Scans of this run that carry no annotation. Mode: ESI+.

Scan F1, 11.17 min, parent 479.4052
95.1325 = 235; 158.8932 = 157; 172.1148 = 157; 173.1112 = 164; 209.0505 = 224; 211.0842 = 194; 217.0534 = 179; 235.1645 = 146; 239.1550 = 183; 248.1514 = 194; 253.1201 = 160; 265.2727 = 228; 314.9639 = 153; 335.1415 = 146; 371.1618 = 164; 438.2891 = 183; 441.2944 = 373; 474.2949 = 187; 477.1555 = 205; 477.1947 = 146; 477.2556 = 146; 479.4091 = 1000.

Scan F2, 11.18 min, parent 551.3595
112.1119 = 109; 129.9828 = 96; 211.0870 = 102; 212.9969 = 96; 217.1561 = 98; 221.1186 = 113; 297.3347 = 98; 298.3067 = 94; 298.3445 = 100; 344.2715 = 102; 355.2626 = 102; 425.2107 = 98; 465.2431 = 157; 481.2622 = 122; 482.2582 = 105; 519.3542 = 98; 548.3326 = 94; 548.4660 = 248; 548.6060 = 94; 549.3476 = 150; 549.4177 = 257; 551.3575 = 1000.

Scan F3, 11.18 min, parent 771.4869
123.0991 = 88; 158.9691 = 85; 226.9517 = 370; 227.9447 = 93; 252.1774 = 86; 332.1315 = 86; 362.9284 = 141; 372.2439 = 85; 403.2407 = 86; 419.1000 = 85; 430.9148 = 254; 493.2669 = 126; 498.8995 = 219; 520.2828 = 105; 566.8965 = 161; 602.4628 = 131; 634.4187 = 261; 702.3986 = 106; 767.5113 = 110; 767.5499 = 86; 768.5235 = 83; 771.4882 = 1000.

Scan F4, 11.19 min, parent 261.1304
66.8914 = 22; 75.9596 = 27; 95.0568 = 13; 109.0189 = 12; 127.0384 = 16; 164.9762 = 15; 178.9864 = 15; 181.1148 = 15; 188.9872 = 20; 203.1135 = 15; 218.0719 = 13; 232.8596 = 14; 241.8802 = 15; 256.2707 = 17; 259.0880 = 32; 259.1220 = 32; 259.1665 = 12; 259.2785 = 28; 261.1317 = 1000.

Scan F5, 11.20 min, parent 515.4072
113.0537 = 54; 128.9523 = 54; 165.1245 = 64; 172.1201 = 60; 184.8840 = 56; 193.1201 = 348; 237.1127 = 380; 238.1142 = 90; 239.1240 = 66; 250.2152 = 57; 291.1979 = 184; 292.1954 = 53; 308.9037 = 55; 319.1310 = 57; 335.3417 = 56; 417.7358 = 54; 434.3684 = 60; 454.4088 = 61; 471.7947 = 54; 512.4195 = 53; 513.3242 = 68; 515.4045 = 1000.

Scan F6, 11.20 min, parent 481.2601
95.0820 = 62; 96.0802 = 93; 149.0385 = 69; 160.0970 = 83; 172.1166 = 230; 173.1253 = 79; 207.2070 = 81; 217.1031 = 69; 228.2692 = 64; 256.2612 = 61; 257.2625 = 70; 270.3043 = 73; 273.1223 = 59; 314.2117 = 61; 389.2050 = 64; 401.0014 = 59; 441.3044 = 125; 442.3116 = 123; 448.4130 = 72; 478.4385 = 59; 479.4065 = 118; 481.2649 = 1000.

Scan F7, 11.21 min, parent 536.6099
140.1445 = 203; 142.9406 = 237; 158.9600 = 171; 226.9544 = 164; 227.0950 = 145; 234.0336 = 207; 242.2506 = 173; 260.1821 = 157; 265.9629 = 237; 282.3159 = 196; 401.9408 = 166; 465.5108 = 145; 469.3293 = 152; 494.5238 = 136; 496.2350 = 682; 498.2317 = 631; 518.4860 = 152; 521.5331 = 177; 533.3237 = 203; 534.4388 = 161; 534.4518 = 150; 536.6112 = 1000.

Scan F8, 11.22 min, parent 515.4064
193.1200 = 411; 194.1216 = 85; 215.1280 = 35; 226.9511 = 47; 237.1093 = 557; 238.1163 = 46; 239.1422 = 33; 291.1911 = 112; 292.1971 = 45; 303.9888 = 33; 315.0092 = 35; 322.0256 = 33; 449.1462 = 34; 454.3944 = 65; 471.1741 = 34; 471.4134 = 42; 472.1769 = 38; 473.3063 = 51; 481.5032 = 37; 512.5546 = 32; 513.3137 = 59; 515.4073 = 1000.

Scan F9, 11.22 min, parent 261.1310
129.9122 = 32; 216.0046 = 34; 238.0847 = 33; 259.0886 = 30; 259.1181 = 43; 259.1411 = 89; 259.2093 = 40; 261.1310 = 1000.

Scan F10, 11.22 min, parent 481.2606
119.0955 = 75; 171.0640 = 73; 173.0612 = 75; 202.1331 = 71; 209.0387 = 73; 213.0052 = 73; 242.2825 = 71; 251.1674 = 98; 252.1612 = 132; 254.2831 = 137; 280.2894 = 73; 294.1341 = 73; 416.2927 = 81; 419.2174 = 85; 441.2923 = 163; 442.2909 = 78; 446.2784 = 80; 462.5008 = 71; 478.2334 = 76; 479.2530 = 114; 479.7580 = 83; 481.2621 = 1000.

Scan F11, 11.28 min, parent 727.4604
198.1289 = 111; 208.2159 = 105; 223.9142 = 93; 229.1140 = 115; 245.1839 = 129; 278.1436 = 113; 297.2441 = 111; 473.3006 = 111; 495.3965 = 101; 524.8025 = 103; 539.3383 = 95; 557.3452 = 101; 558.3702 = 139; 602.4159 = 117; 664.5154 = 105; 681.8862 = 123; 685.4397 = 151; 723.5207 = 179; 724.5049 = 109; 725.4718 = 163; 725.5425 = 244; 727.4547 = 1000.

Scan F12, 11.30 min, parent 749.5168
91.0519 = 52; 120.1030 = 59; 184.8916 = 49; 205.0880 = 57; 306.1839 = 50; 387.2274 = 46; 391.1655 = 49; 421.2556 = 96; 430.9229 = 46; 461.2979 = 51; 467.3447 = 54; 493.3083 = 57; 504.2603 = 59; 669.9694 = 49; 745.8525 = 79; 746.5222 = 85; 746.8515 = 124; 747.2704 = 46; 747.5026 = 88; 747.5236 = 97; 747.8413 = 147; 749.5133 = 1000.

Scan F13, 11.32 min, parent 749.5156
106.9464 = 37; 226.9516 = 58; 303.1238 = 37; 303.1584 = 36; 337.9226 = 36; 351.2534 = 42; 386.2689 = 41; 407.3463 = 37; 408.2225 = 40; 421.2644 = 46; 422.2491 = 36; 442.8872 = 37; 471.4587 = 49; 686.5519 = 37; 688.5245 = 37; 701.5999 = 41; 745.4360 = 61; 746.5157 = 58; 746.8450 = 185; 747.4881 = 50; 747.8527 = 42; 749.5161 = 1000.

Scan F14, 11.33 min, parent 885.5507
130.0596 = 66; 180.9832 = 51; 184.8836 = 56; 226.9508 = 101; 304.8518 = 51; 320.8553 = 57; 343.2188 = 54; 441.2905 = 61; 504.4395 = 54; 535.2886 = 70; 560.0608 = 57; 584.2526 = 62; 597.3280 = 54; 678.4720 = 67; 687.7413 = 66; 748.6210 = 56; 749.5076 = 101; 783.4817 = 53; 825.5272 = 76; 840.4719 = 57; 881.5088 = 103; 885.5493 = 1000.

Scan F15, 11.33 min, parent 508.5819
137.0837 = 88; 172.1145 = 152; 199.1699 = 73; 246.9982 = 70; 270.3153 = 83; 299.9891 = 101; 304.9722 = 80; 318.0185 = 112; 439.1757 = 79; 448.9812 = 71; 453.7729 = 77; 460.4579 = 116; 468.1885 = 119; 468.3393 = 71; 469.3201 = 116; 470.3631 = 101; 471.3291 = 85; 489.4993 = 70; 505.4592 = 70; 506.5215 = 153; 506.5695 = 100; 508.5809 = 1000.

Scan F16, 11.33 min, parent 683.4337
119.0845 = 94; 146.1127 = 92; 162.1151 = 88; 219.0365 = 136; 226.9507 = 92; 237.1364 = 104; 276.1363 = 90; 303.2035 = 96; 310.1391 = 106; 313.1747 = 88; 342.3161 = 98; 353.0816 = 114; 402.3288 = 118; 420.8689 = 92; 430.2089 = 90; 513.3469 = 110; 588.4052 = 94; 605.4690 = 92; 613.3472 = 110; 616.4785 = 92; 681.5687 = 283; 683.4318 = 1000.

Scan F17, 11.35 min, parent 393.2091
107.0884 = 58; 149.0187 = 68; 158.9667 = 66; 211.1269 = 68; 263.1982 = 64; 264.2065 = 71; 287.1646 = 61; 317.7452 = 68; 334.2735 = 57; 335.2868 = 71; 355.2574 = 157; 356.2563 = 76; 388.8249 = 44; 390.3710 = 83; 391.1927 = 82; 393.2082 = 1000.

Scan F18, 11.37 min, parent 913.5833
130.0029 = 43; 175.1119 = 34; 207.0979 = 33; 226.9503 = 50; 265.9744 = 36; 314.2465 = 36; 348.0959 = 33; 445.1479 = 39; 495.5744 = 42; 497.3042 = 64; 518.3919 = 39; 532.2358 = 36; 591.2614 = 36; 657.3286 = 58; 658.3553 = 44; 659.3557 = 170; 660.3690 = 38; 683.4998 = 34; 690.2859 = 39; 752.5505 = 46; 910.5856 = 41; 913.5842 = 1000.

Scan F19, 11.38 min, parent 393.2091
46.9039 = 73; 149.0237 = 69; 158.9641 = 54; 173.0742 = 72; 191.1080 = 60; 197.1138 = 61; 226.9498 = 91; 255.1819 = 69; 279.1542 = 76; 283.2458 = 67; 325.0598 = 54; 327.9619 = 60; 350.2379 = 55; 355.2609 = 64; 369.1507 = 57; 390.1709 = 57; 390.2618 = 69; 390.3665 = 288; 391.2008 = 58; 391.2612 = 64; 391.3694 = 46; 393.2106 = 1000.

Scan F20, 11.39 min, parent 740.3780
158.9731 = 65; 226.9537 = 75; 339.1385 = 55; 347.2794 = 60; 401.9229 = 94; 459.2118 = 81; 469.9359 = 53; 485.2398 = 61; 538.9409 = 56; 559.2686 = 635; 560.2706 = 307; 561.2761 = 64; 587.2681 = 199; 619.2897 = 1000; 620.2893 = 321; 621.3007 = 98; 634.4198 = 68; 638.5490 = 82; 671.3763 = 98; 723.4608 = 53; 737.5315 = 93; 738.5020 = 78.

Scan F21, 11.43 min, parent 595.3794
132.9829 = 124; 163.0667 = 122; 172.1641 = 124; 209.1103 = 104; 226.9511 = 148; 243.1225 = 108; 246.1013 = 106; 252.8747 = 133; 269.0780 = 106; 291.2294 = 119; 296.3257 = 119; 297.2515 = 115; 316.2180 = 113; 362.9274 = 161; 391.9298 = 146; 525.2896 = 270; 540.5646 = 115; 558.8462 = 128; 592.3914 = 215; 593.4025 = 137; 593.4592 = 215; 595.3798 = 1000.

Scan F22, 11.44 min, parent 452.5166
143.0401 = 76; 151.0347 = 72; 175.1487 = 96; 181.1358 = 116; 181.1680 = 88; 187.0370 = 381; 188.0404 = 160; 205.0435 = 74; 214.0257 = 82; 227.2520 = 72; 236.0405 = 86; 243.2839 = 70; 248.9601 = 72; 297.1966 = 78; 322.3489 = 82; 385.1783 = 74; 407.2619 = 90; 413.3048 = 114; 420.7545 = 76; 449.2722 = 88; 450.4133 = 98; 452.5193 = 1000.

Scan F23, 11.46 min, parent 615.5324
149.0992 = 118; 207.0986 = 780; 226.1181 = 101; 226.9523 = 162; 286.1797 = 125; 291.1916 = 229; 293.2046 = 113; 304.2754 = 113; 319.2268 = 164; 389.2989 = 99; 409.1564 = 96; 441.3060 = 99; 447.3862 = 230; 450.2806 = 152; 514.4539 = 155; 547.4587 = 130; 571.3796 = 104; 612.4200 = 133; 613.3426 = 746; 613.4334 = 198; 613.4474 = 121; 615.5320 = 1000.

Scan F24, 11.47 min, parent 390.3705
102.9830 = 6; 149.0240 = 8; 151.1452 = 6; 153.1016 = 8; 166.0850 = 5; 185.8868 = 5; 215.0495 = 6; 233.0420 = 5; 239.9189 = 5; 252.8766 = 15; 256.0288 = 6; 265.0459 = 5; 277.0440 = 5; 290.9417 = 6; 311.2977 = 7; 322.2355 = 5; 343.0687 = 6; 371.2209 = 11; 387.2602 = 5; 387.2968 = 5; 388.3568 = 5; 390.3722 = 1000.

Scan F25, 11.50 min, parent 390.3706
166.0822 = 7; 184.8886 = 7; 216.1393 = 7; 226.9599 = 7; 232.2130 = 7; 252.8739 = 7; 253.1768 = 9; 319.2233 = 6; 325.0529 = 10; 331.7141 = 8; 350.2830 = 9; 356.2155 = 6; 368.1842 = 7; 386.3320 = 7; 387.2088 = 6; 387.2714 = 7; 388.3728 = 10; 390.3710 = 1000.

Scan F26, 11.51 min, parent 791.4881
217.1094 = 31; 226.9435 = 46; 343.2378 = 34; 372.2126 = 31; 430.9157 = 32; 452.2815 = 33; 469.2782 = 78; 495.2924 = 86; 723.5015 = 1000; 724.5043 = 579; 725.5122 = 151; 726.5040 = 61; 727.5057 = 39; 745.4846 = 86; 746.4964 = 34; 749.5972 = 31; 788.2507 = 32; 788.5328 = 42; 788.5829 = 39; 789.4421 = 42; 789.5025 = 36; 791.4982 = 57.

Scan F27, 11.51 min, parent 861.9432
142.9689 = 78; 185.0409 = 87; 258.1186 = 83; 293.1963 = 92; 294.9450 = 80; 315.9638 = 80; 423.3966 = 84; 469.2702 = 90; 491.3825 = 96; 494.5647 = 557; 495.2934 = 153; 495.5686 = 440; 605.2480 = 86; 617.3000 = 84; 723.5002 = 1000; 724.5065 = 575; 725.5042 = 164; 858.6099 = 123; 858.6714 = 125; 859.5362 = 428; 859.6736 = 95; 859.8295 = 101.

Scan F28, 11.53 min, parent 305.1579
161.0047 = 62; 174.1509 = 85; 302.1512 = 58; 303.1058 = 160; 303.1328 = 122; 303.1691 = 66; 305.1570 = 1000.

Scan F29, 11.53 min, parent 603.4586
111.1193 = 58; 133.0845 = 65; 142.9427 = 66; 162.1279 = 54; 207.0894 = 61; 220.1072 = 53; 225.0778 = 56; 235.1304 = 59; 275.1717 = 72; 291.1754 = 61; 408.7780 = 55; 436.2032 = 55; 469.9213 = 62; 497.5886 = 55; 526.3524 = 60; 533.4167 = 83; 600.4129 = 56; 601.4355 = 86; 601.4498 = 93; 601.4692 = 88; 601.4872 = 120; 603.4584 = 1000.

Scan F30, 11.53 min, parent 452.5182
123.1209 = 108; 141.1187 = 71; 187.0387 = 206; 199.1758 = 86; 218.9160 = 90; 242.1896 = 71; 258.9761 = 86; 261.1297 = 90; 365.1239 = 73; 384.2067 = 80; 385.1807 = 59; 394.2149 = 106; 404.0796 = 71; 408.2711 = 86; 412.1246 = 73; 449.2727 = 78; 449.3613 = 80; 450.3482 = 75; 450.3997 = 84; 452.5192 = 1000.

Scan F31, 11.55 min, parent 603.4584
90.9894 = 37; 129.9871 = 40; 195.1767 = 37; 250.1489 = 39; 289.1447 = 39; 319.2125 = 40; 326.2128 = 42; 347.2092 = 59; 362.9347 = 37; 364.2156 = 40; 380.8631 = 38; 430.9169 = 37; 432.2813 = 39; 528.4412 = 37; 565.0084 = 47; 567.4521 = 43; 599.5451 = 37; 601.3469 = 39; 601.4485 = 92; 601.4932 = 60; 601.5485 = 39; 603.4591 = 1000.

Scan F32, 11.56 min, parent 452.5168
154.1201 = 37; 168.0166 = 46; 169.1199 = 34; 172.1147 = 35; 187.0333 = 69; 237.2164 = 35; 242.2856 = 37; 265.9761 = 33; 286.8110 = 35; 289.1075 = 43; 301.0832 = 36; 315.1576 = 34; 318.9921 = 34; 326.3494 = 39; 346.2752 = 40; 383.2166 = 34; 386.1805 = 67; 394.4007 = 59; 449.3149 = 42; 450.2351 = 72; 450.3998 = 35; 452.5181 = 1000.

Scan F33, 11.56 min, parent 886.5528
117.0583 = 116; 226.9510 = 268; 266.9703 = 100; 317.2102 = 91; 355.2469 = 93; 362.9500 = 133; 433.2612 = 91; 455.3169 = 95; 494.5637 = 886; 495.2808 = 225; 495.5668 = 282; 497.5710 = 123; 535.3491 = 114; 606.5378 = 93; 723.5164 = 112; 749.5185 = 1000; 750.5175 = 463; 751.5175 = 211; 799.5411 = 112; 825.5210 = 96; 883.6080 = 104; 886.5548 = 572.

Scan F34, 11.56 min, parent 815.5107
133.0983 = 89; 150.1264 = 102; 164.9249 = 108; 175.0277 = 97; 226.9478 = 179; 229.9469 = 108; 301.1661 = 97; 304.1992 = 114; 369.2274 = 91; 417.3906 = 91; 469.2760 = 155; 495.2935 = 400; 496.2956 = 108; 535.3537 = 89; 684.5517 = 91; 749.2210 = 101; 749.5199 = 1000; 750.5189 = 838; 751.5297 = 114; 771.4904 = 168; 813.4469 = 114; 815.5200 = 657.

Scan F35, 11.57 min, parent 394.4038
87.9827 = 14; 123.1120 = 15; 130.1563 = 24; 131.1604 = 14; 142.1242 = 17; 158.9630 = 24; 170.1563 = 15; 183.0265 = 14; 184.1699 = 20; 189.0937 = 19; 198.1840 = 27; 244.1321 = 14; 254.2553 = 16; 268.2592 = 24; 277.0895 = 15; 282.2768 = 15; 310.3073 = 15; 332.4135 = 16; 362.2162 = 17; 377.3286 = 14; 387.1964 = 15; 394.4032 = 1000.

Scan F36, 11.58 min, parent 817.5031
110.1436 = 34; 158.0784 = 33; 241.0632 = 33; 253.0592 = 35; 263.1820 = 35; 371.2105 = 36; 395.7966 = 34; 471.2729 = 38; 495.2920 = 250; 496.3043 = 131; 549.4511 = 33; 551.3344 = 34; 555.4732 = 34; 749.5162 = 1000; 749.6540 = 42; 750.5170 = 727; 751.5252 = 226; 751.8535 = 36; 752.5267 = 34; 771.5066 = 124; 814.7441 = 34; 815.5137 = 240.

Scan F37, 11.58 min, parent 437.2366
85.9615 = 92; 130.1549 = 130; 149.0187 = 61; 181.1225 = 60; 198.1882 = 57; 212.2040 = 62; 232.9745 = 53; 320.6574 = 52; 320.7607 = 54; 345.2386 = 56; 355.1377 = 76; 367.9736 = 71; 371.1722 = 54; 394.4021 = 1000; 394.7125 = 56; 395.4061 = 332; 396.3551 = 71; 434.2935 = 80; 434.4477 = 117; 435.2086 = 77; 435.2484 = 56; 437.2361 = 781.

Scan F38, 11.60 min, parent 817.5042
311.2562 = 52; 495.2926 = 151; 496.2921 = 92; 497.2991 = 27; 522.3138 = 37; 523.3059 = 28; 537.2990 = 22; 685.4277 = 26; 749.5154 = 1000; 750.5204 = 348; 751.5223 = 105; 752.5295 = 23; 771.4981 = 41; 815.5121 = 191; 817.5056 = 88.

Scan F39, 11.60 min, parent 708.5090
307.2471 = 61; 383.1396 = 94; 385.2563 = 65; 423.0396 = 59; 439.1998 = 291; 440.2055 = 177; 495.2673 = 1000; 496.2659 = 378; 497.2723 = 60; 551.3300 = 601; 552.3282 = 346; 553.3347 = 138; 559.2601 = 77; 607.3904 = 235; 608.3926 = 189; 610.3906 = 78; 619.2930 = 62; 663.4501 = 579; 664.4528 = 384; 706.4722 = 65; 706.5514 = 74; 708.5132 = 877.

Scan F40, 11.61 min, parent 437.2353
127.0740 = 47; 172.2084 = 36; 219.2132 = 40; 240.1370 = 45; 277.1756 = 44; 301.1690 = 69; 302.9470 = 37; 320.8618 = 53; 329.6903 = 40; 346.1081 = 39; 365.1919 = 41; 366.2194 = 38; 371.1836 = 48; 391.2917 = 52; 394.4058 = 227; 408.4716 = 47; 434.2879 = 39; 434.4047 = 38; 435.2199 = 69; 435.2915 = 42; 435.4506 = 40; 437.2335 = 1000.

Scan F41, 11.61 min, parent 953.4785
135.1170 = 72; 158.9657 = 119; 226.9494 = 335; 275.9642 = 76; 293.1378 = 95; 299.0668 = 94; 299.2024 = 95; 495.2902 = 197; 518.2781 = 87; 530.3270 = 73; 535.2812 = 335; 557.4167 = 90; 625.4100 = 75; 749.5186 = 1000; 750.5162 = 683; 751.5293 = 183; 771.5135 = 81; 772.5004 = 137; 839.4794 = 79; 907.4669 = 373; 908.4761 = 99; 909.4654 = 83.

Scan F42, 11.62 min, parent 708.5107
149.0966 = 38; 383.1411 = 77; 383.2176 = 37; 384.1391 = 57; 439.2056 = 310; 440.2091 = 147; 495.2665 = 1000; 496.2690 = 283; 497.2762 = 62; 498.8591 = 53; 551.3318 = 529; 552.3333 = 181; 553.3329 = 44; 607.3904 = 144; 608.3875 = 80; 644.4722 = 37; 663.4532 = 564; 664.4595 = 457; 665.4534 = 62; 705.4941 = 42; 705.7997 = 37; 708.5103 = 950.

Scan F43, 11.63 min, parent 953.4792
226.9506 = 151; 237.2348 = 110; 284.1309 = 86; 287.0672 = 166; 287.1090 = 89; 291.2060 = 105; 295.2000 = 96; 305.1024 = 99; 480.8134 = 91; 495.2886 = 117; 497.2823 = 105; 535.2889 = 139; 536.2895 = 130; 685.4371 = 112; 741.3481 = 94; 749.5181 = 1000; 750.5135 = 484; 751.5137 = 233; 771.4966 = 112; 907.4815 = 196; 908.4819 = 206; 949.7135 = 93.

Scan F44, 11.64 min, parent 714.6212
97.0991 = 104; 144.1041 = 107; 202.1444 = 137; 351.2930 = 100; 438.2133 = 102; 500.2603 = 100; 503.3812 = 102; 515.4238 = 102; 554.3346 = 111; 571.5336 = 104; 610.4258 = 118; 614.4942 = 104; 628.4507 = 111; 661.1355 = 104; 665.4566 = 102; 680.6206 = 343; 681.6127 = 146; 696.6104 = 421; 697.6179 = 208; 711.4224 = 234; 711.5119 = 178; 714.6281 = 1000.

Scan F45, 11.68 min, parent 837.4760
93.0492 = 47; 158.1158 = 50; 158.9628 = 53; 170.1071 = 46; 172.0987 = 46; 173.0774 = 1000; 174.0811 = 101; 178.1641 = 51; 296.2639 = 46; 302.2198 = 51; 320.2225 = 60; 363.2166 = 58; 465.2217 = 56; 581.2320 = 127; 582.2448 = 139; 583.2516 = 250; 632.4322 = 59; 685.4176 = 69; 749.5355 = 80; 834.5925 = 57; 835.4642 = 55; 837.4750 = 935.

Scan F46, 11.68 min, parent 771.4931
107.0775 = 91; 108.0799 = 1000; 109.0821 = 199; 113.0703 = 106; 113.1126 = 106; 163.0615 = 104; 173.0818 = 118; 389.2313 = 89; 430.9079 = 91; 441.2652 = 98; 442.2672 = 89; 463.8748 = 89; 495.2907 = 122; 498.8937 = 132; 607.3799 = 96; 692.4095 = 91; 714.5636 = 91; 736.7153 = 108; 768.5491 = 104; 769.4428 = 94; 769.4985 = 175; 769.6677 = 138.

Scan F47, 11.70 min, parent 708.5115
439.2023 = 74; 440.2043 = 29; 495.2648 = 457; 496.2681 = 96; 497.2718 = 30; 551.3273 = 191; 552.3301 = 56; 553.3352 = 20; 607.3896 = 89; 608.3906 = 35; 663.4540 = 767; 664.4572 = 304; 665.4599 = 75; 708.5115 = 1000.

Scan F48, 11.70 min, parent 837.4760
172.0594 = 36; 173.0771 = 543; 174.0792 = 47; 226.9521 = 161; 294.9326 = 41; 299.1936 = 37; 329.0268 = 42; 430.9171 = 52; 566.8848 = 40; 581.2371 = 202; 582.2326 = 45; 583.2515 = 359; 584.2566 = 87; 586.2451 = 41; 636.4157 = 40; 662.4343 = 48; 665.4138 = 38; 702.8757 = 36; 733.0893 = 35; 771.4816 = 39; 835.4634 = 78; 837.4761 = 1000.

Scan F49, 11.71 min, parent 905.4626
226.9494 = 208; 245.1007 = 168; 285.1039 = 70; 293.2193 = 69; 362.9256 = 97; 430.9157 = 96; 566.8974 = 108; 581.2324 = 118; 583.2465 = 104; 584.2661 = 127; 585.2704 = 70; 625.2551 = 81; 685.4226 = 86; 702.8595 = 70; 749.5074 = 77; 769.5328 = 69; 770.8384 = 81; 837.4771 = 1000; 838.4721 = 354; 839.4845 = 216; 903.5637 = 126; 905.4578 = 577.

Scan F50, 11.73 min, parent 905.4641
226.9511 = 209; 241.1744 = 93; 243.0895 = 115; 245.0987 = 240; 264.1935 = 97; 373.1725 = 93; 393.2389 = 93; 431.9112 = 93; 549.2474 = 107; 581.2300 = 258; 583.2531 = 113; 631.4570 = 97; 634.8754 = 95; 770.8612 = 132; 835.4528 = 113; 837.4730 = 1000; 838.4782 = 385; 839.4789 = 227; 840.4744 = 191; 903.5601 = 218; 903.7133 = 95; 905.4617 = 481.

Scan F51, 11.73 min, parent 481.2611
65.0004 = 101; 116.0525 = 62; 125.1319 = 86; 226.9415 = 62; 242.2419 = 72; 253.0782 = 65; 253.8545 = 64; 261.8567 = 60; 270.2317 = 83; 310.3002 = 64; 381.0800 = 60; 411.2963 = 64; 436.4536 = 160; 441.2936 = 121; 441.3321 = 68; 465.7373 = 62; 478.2893 = 72; 478.3434 = 72; 478.5462 = 65; 479.2823 = 93; 479.4165 = 68; 481.2621 = 1000.

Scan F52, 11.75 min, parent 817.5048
213.1014 = 58; 247.0896 = 53; 259.0825 = 48; 311.2539 = 58; 351.2503 = 138; 415.3436 = 47; 495.2932 = 378; 496.2935 = 90; 589.4828 = 186; 590.4780 = 106; 749.5158 = 1000; 750.5228 = 558; 751.5358 = 122; 752.5287 = 52; 763.9149 = 52; 771.5004 = 91; 813.5009 = 58; 814.4586 = 50; 814.6163 = 56; 815.5053 = 493; 815.5783 = 104; 817.5047 = 223.

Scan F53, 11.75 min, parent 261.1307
217.1296 = 49; 259.1143 = 48; 259.2118 = 48; 261.1302 = 1000.

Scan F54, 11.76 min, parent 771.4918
108.0831 = 172; 109.0896 = 134; 158.9609 = 135; 226.9574 = 130; 239.2422 = 158; 241.0732 = 186; 362.9302 = 117; 475.3345 = 121; 497.3110 = 952; 498.3078 = 228; 498.9011 = 128; 519.2964 = 282; 520.2992 = 154; 566.8857 = 174; 591.5012 = 226; 636.4210 = 122; 751.4927 = 111; 768.5063 = 111; 769.5582 = 128; 769.6171 = 122; 769.6783 = 134; 771.4888 = 1000.

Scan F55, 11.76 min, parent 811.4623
146.1172 = 249; 150.1270 = 218; 226.9588 = 147; 270.9856 = 178; 313.2696 = 203; 328.2221 = 132; 351.2464 = 178; 361.2104 = 140; 375.2736 = 160; 454.2947 = 142; 555.2148 = 282; 556.2242 = 165; 557.2766 = 167; 577.2792 = 180; 583.2490 = 155; 589.4780 = 551; 590.4868 = 239; 610.3286 = 135; 749.5252 = 431; 807.5690 = 152; 809.0529 = 137; 811.4584 = 1000.

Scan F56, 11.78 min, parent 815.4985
249.0046 = 117; 313.2786 = 100; 351.2488 = 244; 363.2592 = 100; 494.5631 = 103; 556.2250 = 147; 575.3878 = 102; 583.2757 = 102; 584.2537 = 111; 589.4828 = 288; 590.4842 = 207; 631.5073 = 100; 749.5205 = 673; 750.5259 = 303; 751.5250 = 102; 811.4523 = 222; 812.4730 = 293; 812.5674 = 111; 813.4678 = 239; 813.5549 = 111; 813.8596 = 105; 815.5039 = 1000.

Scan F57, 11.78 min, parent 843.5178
124.1013 = 61; 271.1359 = 58; 285.1149 = 60; 313.2703 = 85; 334.2563 = 66; 372.2434 = 76; 480.4211 = 61; 497.3022 = 190; 520.3001 = 93; 567.9171 = 66; 584.2518 = 91; 585.2471 = 59; 637.4109 = 66; 772.3976 = 60; 775.5314 = 1000; 776.5366 = 658; 777.5344 = 237; 798.5018 = 67; 839.4855 = 116; 840.4932 = 182; 840.5867 = 81; 841.5217 = 106.

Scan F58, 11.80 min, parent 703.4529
119.0874 = 68; 128.8414 = 71; 158.9634 = 87; 226.9513 = 121; 227.9561 = 104; 285.1447 = 72; 362.9264 = 98; 430.9141 = 139; 495.2726 = 178; 559.2703 = 146; 587.2654 = 76; 588.2664 = 71; 619.2894 = 168; 620.2964 = 156; 621.2879 = 70; 635.4240 = 76; 636.4198 = 196; 637.4146 = 133; 638.4202 = 85; 663.4537 = 65; 701.4015 = 147; 703.4531 = 1000.

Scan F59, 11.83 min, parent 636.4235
159.1113 = 136; 172.1774 = 139; 177.0160 = 133; 226.9537 = 361; 231.1406 = 158; 282.3169 = 142; 307.2686 = 158; 327.1229 = 139; 352.1814 = 167; 362.9268 = 458; 382.2432 = 164; 395.1895 = 144; 414.3418 = 144; 430.9145 = 325; 436.1036 = 142; 569.3073 = 186; 617.4254 = 139; 633.4573 = 219; 634.4120 = 250; 634.4516 = 344; 634.5115 = 222; 636.4264 = 1000.

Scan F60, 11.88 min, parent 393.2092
114.0865 = 55; 136.1116 = 58; 151.0985 = 61; 158.9618 = 55; 186.0846 = 74; 226.9576 = 107; 259.0915 = 67; 347.2129 = 57; 363.1605 = 67; 377.7738 = 64; 390.2694 = 79; 391.1113 = 109; 391.1620 = 68; 391.1982 = 106; 393.2110 = 1000.

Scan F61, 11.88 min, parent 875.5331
158.9649 = 126; 211.0809 = 114; 226.9515 = 215; 325.1927 = 112; 352.8428 = 101; 421.1369 = 135; 503.2442 = 1000; 504.2476 = 190; 545.8487 = 97; 547.2305 = 137; 583.2380 = 95; 595.2319 = 153; 699.5253 = 101; 747.4491 = 157; 811.4642 = 296; 871.6688 = 207; 872.6177 = 143; 872.6589 = 118; 873.5532 = 265; 873.5984 = 118; 873.6492 = 151; 875.5413 = 398.

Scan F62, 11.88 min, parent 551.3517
107.0824 = 95; 256.2630 = 115; 268.3379 = 103; 282.3212 = 97; 294.9471 = 113; 297.1798 = 107; 303.1415 = 97; 319.2232 = 117; 418.7857 = 125; 421.1431 = 91; 422.3815 = 103; 467.2081 = 105; 481.2653 = 226; 484.4732 = 115; 491.3002 = 103; 492.5491 = 152; 508.5446 = 1000; 509.5497 = 323; 530.4855 = 123; 548.4403 = 175; 548.8273 = 101; 551.3557 = 881.

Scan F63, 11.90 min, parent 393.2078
90.9798 = 74; 109.0997 = 44; 130.1572 = 60; 155.1073 = 45; 158.9673 = 103; 226.9509 = 81; 336.1906 = 45; 379.1400 = 56; 390.1706 = 43; 391.1107 = 43; 391.1502 = 44; 391.1806 = 70; 391.2082 = 54; 391.2434 = 50; 391.3131 = 33; 393.2101 = 1000.

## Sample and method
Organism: Cyanobacteria
Acquired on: maXis
Study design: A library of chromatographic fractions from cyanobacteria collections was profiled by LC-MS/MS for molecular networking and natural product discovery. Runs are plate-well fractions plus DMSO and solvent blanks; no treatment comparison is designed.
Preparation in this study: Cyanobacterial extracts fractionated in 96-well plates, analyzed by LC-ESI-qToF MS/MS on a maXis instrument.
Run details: method: LC-ESI-qToF MS/MS, maXis
Dataset: Cyanobacteria
MassIVE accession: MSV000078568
